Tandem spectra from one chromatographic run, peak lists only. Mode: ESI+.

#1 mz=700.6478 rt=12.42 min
682.6159:999 / 683.6459:471 / 681.4784:238 / 527.1639:205 / 515.2330:192 / 429.0428:189 / 684.3500:150 / 419.0158:127 / 445.0650:127 / 640.3760:120

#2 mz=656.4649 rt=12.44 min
573.0204:999 / 402.1047:315 / 639.4799:272 / 573.9939:268 / 575.0022:246 / 637.3193:215 / 596.2605:106 / 344.9991:102 / 374.9808:99 / 619.3629:92

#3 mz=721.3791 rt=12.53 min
719.4986:999 / 397.0842:787 / 398.0710:173 / 639.1647:120 / 640.2918:93 / 435.2093:91 / 592.2721:89 / 463.2772:84 / 417.9662:73 / 421.1757:71

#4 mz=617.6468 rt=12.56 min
336.0994:999 / 599.2997:905 / 499.2264:904 / 297.1262:809 / 404.9595:740 / 535.2100:498 / 598.3353:498 / 451.1287:484 / 501.3284:472 / 523.5538:435

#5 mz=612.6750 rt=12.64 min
283.1212:999 / 255.0703:731 / 284.1674:189 / 311.1743:88 / 256.1982:67 / 227.0802:45 / 593.2271:41 / 541.4282:37 / 595.1379:35 / 339.1498:34

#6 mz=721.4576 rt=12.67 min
397.0591:999 / 719.3506:378 / 638.3226:150 / 463.0182:147 / 398.1619:146 / 719.5704:146 / 639.1370:133 / 455.0002:132 / 581.1988:120 / 702.4478:120

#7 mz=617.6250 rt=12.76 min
361.1165:999 / 313.0942:360 / 536.2001:288 / 319.0789:271 / 600.2756:264 / 296.0818:238 / 349.1123:224 / 598.3661:218 / 583.4265:214 / 339.0689:204

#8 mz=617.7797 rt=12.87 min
553.0071:999 / 439.0487:860 / 349.0029:788 / 339.1853:715 / 461.2117:705 / 571.1365:687 / 336.9284:657 / 379.0846:617 / 497.0844:601 / 470.9023:600

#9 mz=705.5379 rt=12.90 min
566.5331:999 / 661.4000:762 / 687.3914:690 / 688.7841:664 / 439.9827:564 / 315.1157:562 / 633.2628:433 / 605.2410:420 / 622.9468:415 / 607.4525:343

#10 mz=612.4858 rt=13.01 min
595.2944:999 / 549.0659:781 / 284.1467:445 / 283.1357:402 / 451.1093:347 / 553.1367:318 / 255.1841:316 / 212.9280:314 / 610.5220:282 / 367.1474:263

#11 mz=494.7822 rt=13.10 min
270.1795:999 / 478.2134:353 / 447.9405:290 / 271.1409:253 / 477.2851:220 / 282.9593:147 / 322.9281:138 / 479.0739:136 / 449.1449:113 / 458.1469:112

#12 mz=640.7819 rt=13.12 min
283.1049:999 / 284.0734:399 / 623.2571:182 / 557.0997:121 / 558.0910:89 / 624.1747:85 / 579.2244:76 / 513.1658:66 / 559.1224:60 / 384.1411:51

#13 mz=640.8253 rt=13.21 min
283.0987:999 / 284.0573:497 / 623.3577:248 / 557.1982:228 / 429.3369:177 / 559.2958:171 / 556.8148:162 / 558.9307:154 / 539.0861:131 / 407.1467:126

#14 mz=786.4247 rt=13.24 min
489.1176:999 / 625.3099:911 / 769.2321:871 / 529.0205:866 / 764.9443:841 / 553.1347:799 / 487.1279:752 / 683.4917:745 / 285.1234:742 / 385.0228:726

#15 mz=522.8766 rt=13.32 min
298.1838:999 / 270.1909:654 / 299.1215:126 / 299.3021:79 / 271.2444:73 / 268.1948:57 / 300.2834:43

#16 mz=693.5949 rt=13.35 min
505.1900:999 / 506.1701:417 / 436.9324:403 / 309.1104:171 / 210.9250:114 / 433.4915:107 / 311.1910:102 / 248.9578:99 / 677.3650:67 / 635.3668:60

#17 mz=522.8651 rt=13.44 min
270.1774:999 / 298.1561:590 / 298.7118:132 / 222.9282:121 / 503.2029:117 / 311.1749:89 / 297.0302:84 / 299.2281:82 / 281.9280:74 / 441.0463:72

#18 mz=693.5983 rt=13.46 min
629.3656:999 / 676.5732:916 / 506.1044:882 / 525.1705:776 / 647.2831:669 / 662.2424:665 / 658.3661:639 / 414.8325:534 / 239.1159:507 / 659.2916:501

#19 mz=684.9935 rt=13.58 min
315.6781:999 / 227.0649:960 / 683.3243:899 / 640.1631:892 / 356.9922:882 / 665.3055:808 / 668.4596:723 / 487.0540:699 / 565.1467:689 / 661.8035:687

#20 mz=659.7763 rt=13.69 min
579.1415:999 / 489.1463:845 / 405.0330:698 / 576.9911:608 / 643.2046:420 / 597.2720:388 / 438.8657:377 / 642.3348:363 / 459.0109:352 / 598.2599:344

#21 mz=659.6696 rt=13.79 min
601.3055:999 / 602.3303:707 / 601.4785:399 / 405.0216:219 / 346.9117:216 / 546.1156:209 / 643.3260:207 / 575.4283:201 / 489.0298:172 / 535.2303:166

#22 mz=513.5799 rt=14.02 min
371.0266:999 / 327.0566:725 / 227.0976:699 / 471.1468:567 / 495.2387:485 / 328.1873:359 / 217.9906:344 / 370.1782:301 / 260.8657:254 / 206.9590:204

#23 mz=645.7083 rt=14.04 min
565.1978:999 / 564.3221:425 / 502.2725:308 / 300.9904:279 / 483.0312:279 / 525.7095:273 / 309.0747:264 / 422.9294:260 / 475.0221:237 / 562.0544:209

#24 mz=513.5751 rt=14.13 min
256.1885:999 / 495.1715:964 / 413.9592:677 / 496.1478:662 / 323.0530:621 / 494.9424:587 / 465.9287:557 / 273.0845:511 / 445.0218:381 / 496.2841:306

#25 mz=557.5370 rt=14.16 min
539.0591:999 / 475.0537:826 / 295.7731:735 / 513.1448:705 / 326.9594:667 / 539.2742:659 / 538.4865:637 / 539.4993:595 / 541.4627:582 / 520.1466:443

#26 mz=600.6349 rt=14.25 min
519.1284:999 / 455.0224:563 / 312.2406:473 / 535.3966:470 / 300.9599:463 / 563.2293:381 / 456.0844:368 / 522.0847:362 / 583.3658:343 / 471.0221:267

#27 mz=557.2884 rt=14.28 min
539.1777:999 / 538.4223:864 / 555.4396:833 / 477.0368:709 / 512.1628:610 / 220.9797:608 / 539.4099:430 / 509.0217:419 / 386.0217:411 / 173.9906:391

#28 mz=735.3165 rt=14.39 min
520.2119:999 / 654.2554:893 / 501.2420:625 / 502.1140:544 / 655.3318:435 / 733.4771:415 / 503.1371:371 / 385.9948:332 / 632.2405:246 / 653.2439:181

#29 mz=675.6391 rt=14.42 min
555.3557:999 / 489.1719:767 / 542.2237:580 / 350.0457:553 / 519.9595:541 / 564.3027:414 / 418.8976:376 / 548.0890:341 / 475.0850:339 / 506.1780:321

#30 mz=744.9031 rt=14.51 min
663.4146:999 / 664.3575:485 / 607.2655:138 / 665.3068:110 / 608.2815:71 / 665.7360:37 / 666.3703:35

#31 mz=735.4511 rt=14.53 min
717.2150:999 / 733.4498:635 / 686.3040:631 / 549.1157:535 / 506.0586:521 / 581.1783:402 / 707.3654:351 / 663.1786:342 / 590.3978:326 / 615.5242:326

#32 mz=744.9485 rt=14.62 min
664.3739:999 / 663.4377:397 / 608.1464:190 / 665.2859:168 / 664.0601:72 / 607.0947:65 / 664.8016:64 / 608.3833:58 / 607.3508:53 / 551.3654:43

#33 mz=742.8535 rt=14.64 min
663.3608:999 / 664.3423:457 / 607.2684:168 / 608.2606:79 / 665.2943:61

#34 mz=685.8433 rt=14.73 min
644.2288:999 / 640.1782:810 / 240.9907:777 / 268.9634:770 / 654.8520:680 / 667.5843:665 / 646.3343:662 / 662.3969:574 / 642.5848:543 / 515.2421:517

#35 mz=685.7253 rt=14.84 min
515.2667:999 / 556.3030:914 / 517.0847:859 / 667.2192:844 / 428.9839:596 / 525.5530:478 / 480.1782:457 / 371.0769:446 / 666.3964:416 / 461.2410:413

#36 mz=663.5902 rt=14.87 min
551.2012:999 / 607.3010:927 / 447.9909:294 / 495.0848:227 / 552.2181:226 / 608.1049:120 / 543.1477:100 / 283.1467:99 / 405.0018:95 / 582.3872:94

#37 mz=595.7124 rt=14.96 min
327.0219:999 / 512.1247:976 / 509.2721:857 / 579.3221:831 / 438.3030:803 / 357.0844:776 / 367.2295:715 / 578.8425:700 / 440.9908:608 / 310.1157:489

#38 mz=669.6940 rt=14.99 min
653.3856:999 / 470.1606:472 / 418.8655:336 / 463.0252:328 / 390.9594:322 / 609.4604:278 / 467.9615:275 / 650.3967:262 / 624.4862:260 / 598.1584:255

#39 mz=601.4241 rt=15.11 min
348.9845:999 / 599.3728:613 / 459.1503:331 / 317.0389:227 / 401.3350:215 / 471.2412:205 / 416.2788:192 / 502.2406:167 / 311.2401:127 / 583.1007:110

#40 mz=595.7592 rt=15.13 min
409.1468:999 / 577.3969:876 / 353.0546:817 / 509.1621:761 / 361.9904:754 / 377.2408:672 / 486.1155:668 / 233.9286:609 / 300.9592:502 / 509.9594:502

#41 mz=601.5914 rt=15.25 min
348.9781:999 / 545.2723:688 / 458.2375:613 / 459.1068:414 / 347.1467:412 / 583.3522:384 / 547.2101:246 / 350.0101:241 / 517.2719:226 / 585.0848:219

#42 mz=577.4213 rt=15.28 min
253.0320:999 / 560.1729:288 / 575.2505:220 / 297.8655:181 / 559.1902:169 / 494.9307:150 / 558.2094:150 / 238.9593:147 / 531.2115:127 / 497.0225:123

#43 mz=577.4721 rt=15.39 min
446.9746:999 / 575.2580:712 / 559.1709:687 / 560.2719:460 / 495.2938:427 / 494.9281:416 / 513.1522:402 / 547.1473:380 / 533.3064:313 / 320.3134:303

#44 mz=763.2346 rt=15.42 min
643.3807:999 / 529.3198:351 / 530.2874:298 / 644.3114:287 / 688.3345:233 / 745.3677:219 / 517.1779:212 / 670.3036:149 / 677.4594:137 / 599.1786:117

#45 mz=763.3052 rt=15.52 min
643.3611:999 / 644.4926:494 / 646.3395:232 / 637.8969:214 / 571.3345:183 / 544.2716:134 / 621.2407:111 / 379.9594:89 / 649.1463:84 / 698.5224:84

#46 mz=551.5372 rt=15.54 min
295.0674:999 / 293.0218:912 / 299.1945:899 / 514.8687:634 / 242.8987:632 / 474.0688:621 / 284.7474:559 / 268.1155:481 / 494.1153:411 / 266.2409:350

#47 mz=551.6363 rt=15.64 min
298.1390:999 / 522.2093:412 / 418.0218:305 / 467.1155:303 / 474.5544:244 / 524.9287:215 / 317.1468:200 / 474.1378:200 / 532.2101:175 / 355.2088:167

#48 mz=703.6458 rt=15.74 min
569.1598:999 / 418.8303:586 / 419.9354:429 / 701.8357:423 / 419.0162:394 / 635.4043:393 / 668.1743:371 / 621.4138:346 / 685.3434:334 / 621.2334:248

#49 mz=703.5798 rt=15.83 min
569.2239:999 / 667.4209:818 / 503.1157:726 / 418.9595:710 / 668.2848:645 / 327.0529:644 / 685.3047:589 / 545.1530:585 / 349.9281:508 / 665.2411:494

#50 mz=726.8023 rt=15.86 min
667.3662:999 / 681.3294:991 / 682.4948:706 / 643.2636:704 / 411.0528:595 / 711.1469:587 / 470.1468:537 / 714.1782:410 / 683.2532:365 / 707.3343:326

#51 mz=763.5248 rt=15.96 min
643.3080:999 / 538.2407:422 / 584.2466:392 / 612.7454:345 / 621.5209:318 / 554.6474:260 / 641.8659:260 / 701.8971:257 / 524.6469:247 / 707.2410:228

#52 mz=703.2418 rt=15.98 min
701.3956:999 / 628.5843:517 / 619.1786:307 / 641.2780:294 / 656.9907:252 / 667.1157:207 / 600.3975:126 / 560.3968:120 / 621.2089:119 / 625.0229:97

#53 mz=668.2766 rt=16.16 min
587.3540:999 / 586.2816:295 / 588.3407:144 / 513.2042:40 / 588.0400:38 / 589.2369:35 / 347.0453:32

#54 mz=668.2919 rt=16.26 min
586.3621:999 / 493.2411:632 / 625.6165:577 / 650.2719:445 / 597.1780:431 / 287.0529:388 / 587.1820:361 / 461.1157:353 / 359.9943:335 / 649.7089:320

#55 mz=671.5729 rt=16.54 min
567.3380:999 / 585.3228:657 / 627.3596:583 / 568.3596:387 / 611.2723:247 / 586.2584:233 / 628.3301:194 / 611.4480:135 / 485.2088:115 / 511.2093:114

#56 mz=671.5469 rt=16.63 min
586.2563:999 / 627.3633:993 / 585.3077:988 / 655.3582:842 / 568.3067:720 / 628.6057:694 / 540.9644:490 / 298.9906:434 / 567.2206:427 / 611.4364:371

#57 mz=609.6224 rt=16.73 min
564.1779:999 / 573.2256:827 / 393.1158:785 / 496.1672:759 / 546.5847:697 / 527.4591:583 / 495.0884:438 / 592.5332:415 / 526.9281:313 / 469.9595:311

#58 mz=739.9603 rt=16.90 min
600.4219:999 / 429.1648:975 / 558.4509:964 / 387.0217:655 / 738.3765:615 / 431.0532:589 / 721.3871:561 / 599.2928:532 / 566.3627:434 / 546.1469:401

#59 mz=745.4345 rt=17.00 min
463.1019:999 / 464.1146:316 / 355.0537:102 / 667.2040:71 / 569.2722:64 / 662.1506:62 / 663.4357:62 / 729.3743:59 / 510.7094:46 / 461.0912:46

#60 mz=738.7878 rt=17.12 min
558.4114:999 / 276.0989:431 / 576.4260:385 / 559.4381:311 / 259.1479:219 / 560.5016:217 / 577.4312:183 / 300.1568:146 / 294.1295:112 / 396.1489:105

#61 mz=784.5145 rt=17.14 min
767.5588:999 / 699.2405:977 / 749.7413:861 / 702.7450:829 / 700.6511:645 / 669.9600:598 / 766.0846:580 / 559.1497:543 / 350.0540:519 / 501.2097:508

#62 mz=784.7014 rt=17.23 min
523.1969:999 / 502.1734:504 / 779.3971:324 / 522.2673:318 / 479.0078:296 / 563.3036:288 / 504.1219:286 / 738.2405:274 / 599.6786:268 / 766.6160:262

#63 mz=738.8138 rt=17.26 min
558.4124:999 / 276.1400:326 / 576.3264:307 / 559.4073:305 / 560.4216:255 / 259.0989:222 / 577.3773:104 / 300.0999:92 / 277.1092:88 / 294.1271:66

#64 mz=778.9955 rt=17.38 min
496.1667:999 / 759.3328:864 / 524.0822:457 / 495.8159:402 / 463.1779:393 / 511.3031:349 / 659.6419:329 / 696.8187:318 / 585.0850:304 / 696.1783:290

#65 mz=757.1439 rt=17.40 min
738.5240:999 / 739.5187:396 / 576.4146:338 / 577.4395:200 / 740.4854:104 / 559.4016:84 / 737.9047:35 / 576.9269:34 / 740.6467:33 / 259.2053:30

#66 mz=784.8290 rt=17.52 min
722.8602:999 / 740.0555:762 / 576.9282:703 / 564.8344:682 / 723.8064:641 / 706.6467:586 / 636.8342:565 / 765.5226:478 / 731.7586:470 / 701.3539:410

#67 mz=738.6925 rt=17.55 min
558.4786:999 / 576.4951:421 / 259.0383:362 / 560.4123:314 / 577.3210:207 / 276.1135:202 / 396.0993:163 / 559.3201:123 / 599.3062:107 / 276.2776:104

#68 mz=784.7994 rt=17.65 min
601.4086:999 / 700.8590:826 / 499.0221:579 / 649.2719:460 / 523.2408:402 / 740.4902:372 / 756.7410:367 / 723.9279:356 / 704.1156:334 / 278.2719:313

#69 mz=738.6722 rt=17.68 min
276.1340:999 / 560.1867:579 / 558.2109:484 / 558.4101:412 / 576.4054:373 / 640.1478:350 / 559.5179:350 / 577.1488:340 / 409.9267:324 / 277.1275:266

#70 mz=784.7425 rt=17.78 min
724.0220:999 / 720.2403:598 / 656.8654:560 / 739.1171:532 / 523.4592:528 / 553.9641:468 / 701.5223:461 / 721.8028:440 / 738.4631:392 / 765.3027:382

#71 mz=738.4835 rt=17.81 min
558.4196:999 / 577.4105:648 / 276.1313:583 / 259.1297:499 / 556.4325:477 / 457.9601:448 / 277.1925:440 / 691.4010:430 / 647.8660:382 / 692.9766:346

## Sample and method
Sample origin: Fungi
Acquired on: amaZon X
Preparation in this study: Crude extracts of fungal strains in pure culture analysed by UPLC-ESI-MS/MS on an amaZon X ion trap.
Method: UPLC-ESI-MS/MS, amaZon X
Material: crude extract of pure fungal culture
Setting: root endosphere isolate
Project: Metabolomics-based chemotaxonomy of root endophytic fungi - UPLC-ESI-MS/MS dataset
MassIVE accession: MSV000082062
